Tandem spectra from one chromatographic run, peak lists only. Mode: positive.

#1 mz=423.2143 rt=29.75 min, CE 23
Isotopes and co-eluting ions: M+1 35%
60.9609 / 6;
76.8945 / 5;
100.0701 / 5;
106.9469 / 4;
115.9522 / 5;
202.0775 / 33;
423.2138 / 100

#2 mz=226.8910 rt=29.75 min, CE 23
186.8696 / 15;
202.0680 / 16;
202.0781 / 100;
205.9364 / 14

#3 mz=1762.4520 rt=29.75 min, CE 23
202.0894 / 100;
226.4616 / 50;
243.2985 / 48;
251.6564 / 48;
356.8335 / 54;
644.2432 / 50;
853.6158 / 47;
1234.9543 / 54

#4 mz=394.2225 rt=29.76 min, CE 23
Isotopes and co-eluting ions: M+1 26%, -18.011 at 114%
89.0711 / 78;
155.0729 / 90;
159.8021 / 79;
182.9335 / 92;
226.1372 / 86;
228.9646 / 89;
298.1034 / 100;
381.7685 / 79

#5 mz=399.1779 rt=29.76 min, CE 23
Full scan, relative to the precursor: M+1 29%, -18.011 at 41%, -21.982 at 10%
79.9928 / 2;
118.1407 / 2;
153.9858 / 2;
191.0667 / 2;
214.0892 / 2;
228.9671 / 3;
399.1777 / 100

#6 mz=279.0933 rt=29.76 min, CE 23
56.1425 / 8;
121.6699 / 7;
123.5708 / 6;
161.6082 / 7;
229.3955 / 7;
279.0932 / 100

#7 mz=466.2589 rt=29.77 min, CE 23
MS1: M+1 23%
221.9525 / 100;
242.2833 / 94;
251.2047 / 82;
351.2829 / 96;
446.7265 / 75

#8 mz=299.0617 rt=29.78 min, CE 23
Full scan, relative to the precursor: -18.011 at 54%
50.9004 / 100;
191.0323 / 93;
254.7682 / 90

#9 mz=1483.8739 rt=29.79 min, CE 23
576.4849 / 76;
822.6371 / 85;
825.2249 / 91;
1298.3007 / 100

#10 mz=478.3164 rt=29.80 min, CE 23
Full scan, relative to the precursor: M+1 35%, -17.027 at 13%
57.0310 / 77;
88.0723 / 82;
145.1126 / 77;
226.2024 / 89;
243.8570 / 100;
366.0543 / 75

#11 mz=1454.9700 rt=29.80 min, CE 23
341.8290 / 74;
482.3129 / 84;
509.3889 / 84;
737.7610 / 85;
837.1241 / 100;
922.4844 / 77;
1362.6726 / 79

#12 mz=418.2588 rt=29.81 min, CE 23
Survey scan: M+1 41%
62.8367 / 95;
80.4336 / 100;
215.6380 / 80;
228.2403 / 85;
282.9022 / 96;
414.3875 / 97

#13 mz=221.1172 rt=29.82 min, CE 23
90.9766 / 9;
169.8990 / 4;
202.0896 / 7;
221.1172 / 100

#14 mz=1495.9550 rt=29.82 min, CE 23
160.8366 / 75;
200.1802 / 80;
356.9406 / 97;
394.9185 / 75;
466.5544 / 87;
1333.8362 / 100

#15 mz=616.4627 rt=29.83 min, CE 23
106.0658 / 58;
202.0894 / 100;
437.8531 / 50;
484.0964 / 60

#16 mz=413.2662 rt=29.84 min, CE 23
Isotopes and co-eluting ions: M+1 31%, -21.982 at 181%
50.4586 / 13;
74.7639 / 13;
74.7988 / 13;
78.7021 / 14;
84.4779 / 14;
95.0155 / 13;
108.7806 / 14;
125.2928 / 15;
151.6394 / 13;
169.2447 / 15;
199.6578 / 13;
213.1021 / 16;
413.2651 / 100

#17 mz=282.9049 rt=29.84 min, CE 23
107.0910 / 27;
141.8731 / 29;
202.0661 / 62;
222.8470 / 35;
227.7455 / 30;
228.9637 / 100;
262.0230 / 31

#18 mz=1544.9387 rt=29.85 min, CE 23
151.4143 / 20;
200.0630 / 25;
203.0849 / 100;
237.9103 / 20;
385.7620 / 18;
417.3038 / 19;
986.6523 / 23;
1225.8037 / 21;
1264.3263 / 21;
1268.4327 / 24

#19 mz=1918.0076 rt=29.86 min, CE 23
230.4238 / 90;
271.9317 / 77;
333.6252 / 89;
392.0039 / 79;
450.7718 / 83;
589.1783 / 91;
594.8766 / 96;
624.0776 / 100;
1287.2002 / 81;
1688.1034 / 97

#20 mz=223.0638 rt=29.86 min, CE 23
52.9425 / 21;
66.9814 / 18;
106.0291 / 16;
202.0660 / 36;
220.1739 / 22;
223.0638 / 100

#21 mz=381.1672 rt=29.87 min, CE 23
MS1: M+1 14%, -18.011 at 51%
62.0917 / 5;
125.8506 / 5;
202.0895 / 9;
238.7806 / 5;
366.4338 / 5;
381.1676 / 100

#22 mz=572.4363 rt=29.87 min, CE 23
200.8759 / 75;
316.1484 / 85;
387.2858 / 87;
517.0385 / 95;
526.0447 / 82;
530.5088 / 100

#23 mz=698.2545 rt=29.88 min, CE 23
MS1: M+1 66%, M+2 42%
88.9781 / 78;
95.0036 / 69;
134.0612 / 73;
211.9942 / 73;
295.1031 / 100;
299.1072 / 75;
299.2187 / 69;
479.5146 / 73;
654.7761 / 68

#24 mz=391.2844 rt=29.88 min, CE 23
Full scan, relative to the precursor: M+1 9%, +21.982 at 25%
66.0708 / 79;
153.9001 / 96;
228.9598 / 100;
266.7423 / 89

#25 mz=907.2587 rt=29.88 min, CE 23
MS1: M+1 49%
107.9668 / 93;
156.9693 / 91;
291.1217 / 84;
318.0582 / 96;
386.4198 / 100

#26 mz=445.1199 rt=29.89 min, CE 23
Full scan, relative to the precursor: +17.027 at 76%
52.9644 / 88;
71.9903 / 84;
88.9783 / 87;
196.8204 / 100;
326.7332 / 91;
358.0350 / 86;
378.4403 / 84;
437.7664 / 94

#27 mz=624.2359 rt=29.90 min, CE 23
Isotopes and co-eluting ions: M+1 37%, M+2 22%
66.9869 / 68;
228.9604 / 100;
228.9721 / 96;
240.1136 / 79;
248.1935 / 83;
306.7121 / 68;
462.2965 / 71;
591.2533 / 75;
596.8170 / 72

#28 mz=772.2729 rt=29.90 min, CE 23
90.9766 / 51;
98.1261 / 54;
106.9722 / 51;
202.0894 / 95;
228.9685 / 100;
235.9983 / 54;
516.5766 / 67;
556.1509 / 54;
702.1382 / 53

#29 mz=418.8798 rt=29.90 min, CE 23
125.0183 / 93;
138.8461 / 90;
153.0029 / 100;
265.8228 / 91

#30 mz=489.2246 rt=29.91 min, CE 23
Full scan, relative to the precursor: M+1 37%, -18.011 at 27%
83.0903 / 5;
142.0237 / 5;
228.9579 / 9;
228.9728 / 10;
232.0513 / 6;
284.2355 / 5;
489.2253 / 100

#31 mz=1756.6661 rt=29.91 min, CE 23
159.9014 / 71;
202.0894 / 100;
210.2160 / 65;
219.6688 / 73;
232.7014 / 70;
235.5230 / 63;
339.9879 / 72;
358.0088 / 73;
553.1453 / 68;
596.3787 / 83;
626.4302 / 73;
832.6154 / 66;
993.6373 / 76;
1020.9910 / 70

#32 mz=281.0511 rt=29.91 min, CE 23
60.5888 / 36;
80.3704 / 34;
95.8872 / 41;
146.3181 / 34;
151.4286 / 32;
178.4546 / 38;
281.0507 / 100

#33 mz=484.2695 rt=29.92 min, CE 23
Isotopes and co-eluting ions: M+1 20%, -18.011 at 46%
74.9193 / 25;
88.9784 / 24;
110.0250 / 24;
129.0358 / 27;
228.9664 / 34;
365.1517 / 24;
381.1897 / 27;
484.2761 / 100

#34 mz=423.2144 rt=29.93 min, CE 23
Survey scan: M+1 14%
57.0188 / 6;
81.0214 / 5;
122.9074 / 5;
133.0860 / 6;
160.8157 / 6;
352.3817 / 5;
412.7695 / 6;
423.2141 / 100

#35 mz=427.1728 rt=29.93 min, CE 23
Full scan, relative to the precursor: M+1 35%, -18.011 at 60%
91.9738 / 18;
202.0896 / 32;
228.9688 / 19;
376.6572 / 21;
427.1718 / 100

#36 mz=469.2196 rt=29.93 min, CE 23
94.0316 / 16;
103.9808 / 16;
131.0589 / 18;
159.0358 / 16;
202.0895 / 29;
307.0579 / 19;
347.0857 / 19;
419.0022 / 18;
455.2887 / 18;
469.2193 / 100

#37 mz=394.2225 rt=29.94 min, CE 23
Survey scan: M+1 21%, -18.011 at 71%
86.9824 / 92;
131.0770 / 84;
228.9649 / 100;
329.1602 / 90;
334.1509 / 96

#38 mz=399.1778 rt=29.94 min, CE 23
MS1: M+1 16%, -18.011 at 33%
152.1428 / 2;
228.9662 / 3;
353.0771 / 2;
399.1776 / 100

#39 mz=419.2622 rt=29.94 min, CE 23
52.0599 / 92;
90.0964 / 88;
186.0543 / 85;
203.0971 / 88;
354.2945 / 100;
377.1309 / 89

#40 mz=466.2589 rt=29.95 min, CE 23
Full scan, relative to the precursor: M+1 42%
56.9904 / 45;
104.9210 / 56;
202.0896 / 100;
234.8365 / 44;
410.6632 / 47

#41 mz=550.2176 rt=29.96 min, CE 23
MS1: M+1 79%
63.0735 / 49;
94.9187 / 51;
199.7631 / 46;
202.0896 / 100;
392.7681 / 57;
415.3741 / 64;
538.9659 / 70

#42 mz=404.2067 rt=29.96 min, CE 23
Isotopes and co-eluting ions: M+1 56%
52.9134 / 82;
101.0693 / 93;
140.1275 / 83;
299.9635 / 88;
324.9544 / 100;
325.8477 / 90;
349.7862 / 84

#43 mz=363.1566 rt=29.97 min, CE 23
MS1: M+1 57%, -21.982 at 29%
59.9837 / 19;
130.9236 / 16;
197.1337 / 16;
233.0543 / 24;
288.0683 / 14;
363.1555 / 100

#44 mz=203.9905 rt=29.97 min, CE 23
51.9164 / 11;
64.0159 / 13;
117.9355 / 15;
202.0777 / 87;
203.9906 / 100

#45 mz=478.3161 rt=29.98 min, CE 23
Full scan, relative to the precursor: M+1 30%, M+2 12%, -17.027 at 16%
55.9812 / 14;
58.9306 / 14;
71.9976 / 14;
149.1152 / 15;
202.0775 / 100;
203.0820 / 14;
228.9684 / 16;
335.3087 / 14

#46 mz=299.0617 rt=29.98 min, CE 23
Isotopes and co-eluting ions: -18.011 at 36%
55.0233 / 14;
202.0774 / 100;
299.0617 / 22

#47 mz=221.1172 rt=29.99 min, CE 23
84.9683 / 4;
90.9768 / 17;
165.0548 / 5;
202.0782 / 27;
221.1172 / 100

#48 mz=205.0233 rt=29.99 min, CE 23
88.9782 / 12;
202.0777 / 44;
205.0235 / 100

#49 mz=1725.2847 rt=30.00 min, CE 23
155.4157 / 21;
169.9324 / 18;
198.9974 / 19;
202.0778 / 100;
213.8996 / 18;
412.8575 / 20;
511.9210 / 19;
1052.3210 / 20;
1177.0054 / 24;
1600.5098 / 20

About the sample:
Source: Homo sapiens
Mass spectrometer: Thermo Orbitrap Exploris 240
Preparation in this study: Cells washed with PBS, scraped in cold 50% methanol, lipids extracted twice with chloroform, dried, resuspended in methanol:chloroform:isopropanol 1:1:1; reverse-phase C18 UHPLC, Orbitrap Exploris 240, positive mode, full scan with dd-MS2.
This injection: material: cultured fibroblast cells; time: 72 hours post infection; treatment: HCMV infection (TB40/E-GFP); strain: HFF-hTERT fibroblasts
Title: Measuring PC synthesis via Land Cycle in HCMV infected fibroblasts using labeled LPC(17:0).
